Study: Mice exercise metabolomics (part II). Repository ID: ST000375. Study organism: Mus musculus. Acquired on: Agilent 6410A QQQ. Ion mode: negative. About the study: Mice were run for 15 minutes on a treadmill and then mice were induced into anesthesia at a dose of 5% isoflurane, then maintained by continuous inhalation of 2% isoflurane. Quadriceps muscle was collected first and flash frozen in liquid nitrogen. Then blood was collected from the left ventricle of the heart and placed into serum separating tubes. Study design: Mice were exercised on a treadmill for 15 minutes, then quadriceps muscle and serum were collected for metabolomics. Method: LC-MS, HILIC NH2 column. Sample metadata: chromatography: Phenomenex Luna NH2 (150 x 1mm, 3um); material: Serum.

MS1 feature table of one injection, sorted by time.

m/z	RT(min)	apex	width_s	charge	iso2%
336.907	27.10	2.7e3	14	-	-
339.041	27.10	1.8e3	6	-	-
529.295	27.10	9.5e2	13	-	-
463.285	27.10	9.1e2	18	-	-
284.279	27.10	8.5e2	7	-	-
258.927	27.12	4.1e3	39	-	-
364.895	27.12	2.5e3	73	-	-
176.051	27.12	2.1e3	22	-	-
268.909	27.12	1.0e3	23	-	-
437.267	27.12	8.3e2	10	-	-
505.281	27.12	8.1e2	11	-	-
283.270	27.13	3.6e3	38	-	-
197.813	27.13	2.0e3	18	-	-
297.827	27.13	1.5e3	13	-	-
196.909	27.13	1.4e3	30	-	-
299.825	27.13	1.2e3	14	-	-
115.081	27.13	1.1e3	17	-	-
211.938	27.13	1.1e3	8	-	-
477.271	27.13	9.6e2	13	-	-
663.350	27.13	8.1e2	11	-	-
234.927	27.15	3.3e3	42	-	-
312.911	27.15	2.4e3	12	-	-
195.817	27.15	1.5e3	31	-	-
345.088	27.15	1.1e3	10	-	-
444.244	27.15	9.2e2	21	-	-
337.902	27.15	8.8e2	12	-	-
261.061	27.17	1.8e3	10	-	-
311.911	27.17	9.5e2	9	-	-
965.519	27.17	9.0e2	19	-	-
377.092	27.18	1.1e3	35	-	-
157.127	27.20	2.5e3	17	-	-
257.929	27.20	1.2e3	33	-	-
230.993	27.20	8.2e2	13	-	-
174.961	27.22	2.2e3	15	-	-
325.024	27.22	1.9e3	101	-	-
501.267	27.22	1.2e3	11	-	-
866.557	27.22	1.2e3	22	1	-
59.019	27.23	1.2e3	48	-	-
515.286	27.23	9.5e2	5	1	-
290.912	27.23	9.5e2	42	-	-
842.549	27.23	9.2e2	16	1	-
292.896	27.25	2.7e3	21	-	-
461.277	27.25	1.1e3	10	-	-
327.025	27.25	9.6e2	28	-	-
193.059	27.27	1.2e3	17	-	-
248.048	27.27	1.2e3	11	-	-
199.175	27.27	1.0e3	7	-	-
268.906	27.28	9.6e2	8	-	-
488.284	27.28	8.6e2	30	-	-
157.131	27.30	1.8e3	13	-	-
173.965	27.30	1.8e3	29	-	-
199.813	27.30	8.3e2	14	-	-
212.936	27.30	8.3e2	16	-	-
171.143	27.32	1.6e3	27	-	-
345.094	27.32	1.0e3	27	-	-
274.057	27.33	1.0e3	42	-	-
234.932	27.35	3.2e3	11	-	-
233.932	27.35	3.1e3	11	-	-
297.831	27.35	1.6e3	10	-	-
221.849	27.37	8.9e2	30	-	-
156.951	27.37	8.2e2	15	-	-
134.903	27.38	1.5e3	11	-	-
271.168	27.38	1.3e3	11	-	-
171.146	27.38	1.3e3	29	-	-
197.817	27.38	1.3e3	10	-	-
177.048	27.38	9.5e2	22	-	-
336.909	27.40	2.2e3	6	-	-
289.914	27.40	1.1e3	23	-	-
299.828	27.40	8.4e2	11	-	-
271.164	27.42	1.2e3	16	-	-
248.053	27.42	9.1e2	10	-	-
330.931	27.43	1.8e3	11	-	-
289.919	27.43	1.2e3	17	-	-
311.915	27.43	8.8e2	28	-	-
366.889	27.45	1.3e3	11	-	-
250.988	27.45	9.8e2	23	-	-
258.931	27.47	3.8e3	11	-	-
285.109	27.47	2.1e3	15	1	-
227.208	27.47	1.5e3	26	-	-
174.068	27.48	9.6e2	7	-	-
219.856	27.48	9.4e2	15	-	-
155.952	27.50	8.1e2	24	-	-
299.824	27.52	1.0e3	19	-	-
233.930	27.53	3.0e3	17	-	-
119.036	27.53	2.4e3	17	-	-
292.897	27.53	2.3e3	13	-	-
885.551	27.53	1.7e3	38	-	-
199.177	27.53	1.0e3	11	-	-
209.940	27.55	2.4e3	37	-	-
176.049	27.55	2.1e3	19	-	-
197.813	27.55	1.6e3	20	-	-
208.079	27.55	1.4e3	22	-	-
143.113	27.55	1.2e3	33	-	-
312.914	27.57	2.3e3	26	-	-
396.869	27.57	8.6e2	63	-	-
287.917	27.58	2.4e3	37	-	-
209.944	27.58	1.6e3	6	-	-
173.962	27.60	1.5e3	14	-	-
297.827	27.60	1.2e3	17	-	-
417.074	27.60	1.0e3	12	-	-
886.555	27.60	9.5e2	41	-	-
292.900	27.62	2.0e3	20	-	-
195.820	27.62	1.3e3	6	-	-
366.894	27.62	1.2e3	47	-	-
256.245	27.62	1.0e3	9	-	-
377.091	27.62	8.9e2	33	-	-
270.906	27.62	8.4e2	11	-	-
261.065	27.63	1.9e3	7	-	-
174.067	27.63	1.1e3	7	-	-
840.538	27.63	1.0e3	52	-	-
263.060	27.63	9.7e2	19	-	-
211.942	27.63	8.5e2	6	-	-
157.128	27.65	2.3e3	19	-	-
177.045	27.65	1.1e3	8	-	-
332.918	27.65	9.1e2	12	-	-
248.050	27.67	1.1e3	17	-	-
261.062	27.68	2.1e3	31	-	-
134.899	27.68	1.7e3	37	-	-
762.508	27.68	8.7e2	29	-	-
208.074	27.70	1.6e3	5	-	-
194.912	27.72	3.0e3	32	-	-
271.161	27.72	8.9e2	5	-	-
866.561	27.75	1.1e3	33	1	-
174.965	27.78	1.6e3	10	-	-
250.988	27.78	8.2e2	8	-	-
489.284	27.80	8.6e2	16	-	-
285.104	27.82	1.5e3	5	-	-
173.961	27.82	1.3e3	66	-	-
249.042	27.85	3.1e3	10	-	-
227.209	27.85	1.4e3	6	-	-
257.825	27.85	1.3e3	14	-	-
194.911	27.87	2.9e3	11	-	-
235.186	27.87	1.7e3	10	-	-
196.908	27.87	1.3e3	19	-	-
195.040	27.87	8.4e2	22	-	-
272.889	27.88	1.4e3	10	-	-
790.540	27.88	1.4e3	53	-	-
143.111	27.88	1.2e3	10	-	-
283.273	27.90	2.5e3	8	-	-
330.929	27.90	1.7e3	10	-	-
312.912	27.92	2.3e3	67	-	-
297.827	27.92	1.1e3	17	-	-
192.074	27.92	1.0e3	22	-	-
256.240	27.92	1.0e3	9	-	-
195.816	27.93	1.5e3	36	-	-
199.175	27.93	1.3e3	9	-	-
157.128	27.95	2.3e3	10	-	-
263.061	27.95	9.8e2	13	-	-
257.928	27.95	9.3e2	7	-	-
233.932	27.97	2.8e3	10	-	-
197.812	27.97	1.5e3	10	-	-
694.960	27.97	8.7e2	86	-	-
268.903	27.97	8.4e2	7	-	-
115.080	27.98	1.4e3	65	-	-
287.917	28.00	1.7e3	37	-	-
280.989	28.00	1.0e3	7	-	-
248.047	28.02	1.0e3	18	-	-
336.904	28.03	2.1e3	20	-	-
214.921	28.03	1.2e3	10	-	-
274.058	28.03	1.1e3	29	-	-
270.945	28.03	9.3e2	16	-	-
261.062	28.05	2.5e3	32	-	-
209.941	28.05	1.9e3	5	-	-
271.163	28.05	9.6e2	21	-	-
258.926	28.07	2.9e3	21	-	-
176.052	28.07	2.2e3	27	-	-
487.286	28.07	1.1e3	24	1	-
235.186	28.08	1.8e3	21	-	-
193.059	28.08	1.6e3	39	-	-
257.822	28.10	1.1e3	12	-	-
136.895	28.10	9.7e2	13	-	-
289.913	28.12	1.0e3	48	-	-
332.919	28.12	8.0e2	23	-	-
209.937	28.13	1.8e3	12	-	-
292.895	28.13	1.7e3	53	-	-
197.813	28.13	1.6e3	9	-	-
162.841	28.13	9.3e2	8	-	-
211.935	28.13	8.9e2	55	-	-
230.992	28.13	8.8e2	23	-	-
194.911	28.18	3.1e3	12	-	-
233.928	28.20	2.7e3	12	-	-
136.940	28.20	2.0e3	54	-	-
330.924	28.27	1.6e3	67	-	-
330.977	28.27	1.0e3	26	-	-
297.829	28.27	8.3e2	14	-	-
249.043	28.28	3.3e3	8	-	-
176.049	28.28	2.1e3	13	-	-
314.912	28.28	1.2e3	24	-	-
199.812	28.28	8.3e2	8	-	-
174.961	28.30	1.3e3	14	-	-
248.049	28.30	1.2e3	13	-	-
233.930	28.32	2.2e3	14	-	-
193.063	28.32	1.2e3	12	-	-
174.063	28.32	8.0e2	50	-	-
194.912	28.33	3.5e3	7	-	-
197.812	28.33	1.8e3	39	-	-
257.929	28.33	9.9e2	26	-	-
196.909	28.33	8.5e2	14	-	-
209.941	28.35	1.5e3	8	-	-
265.152	28.37	2.7e3	55	-	-
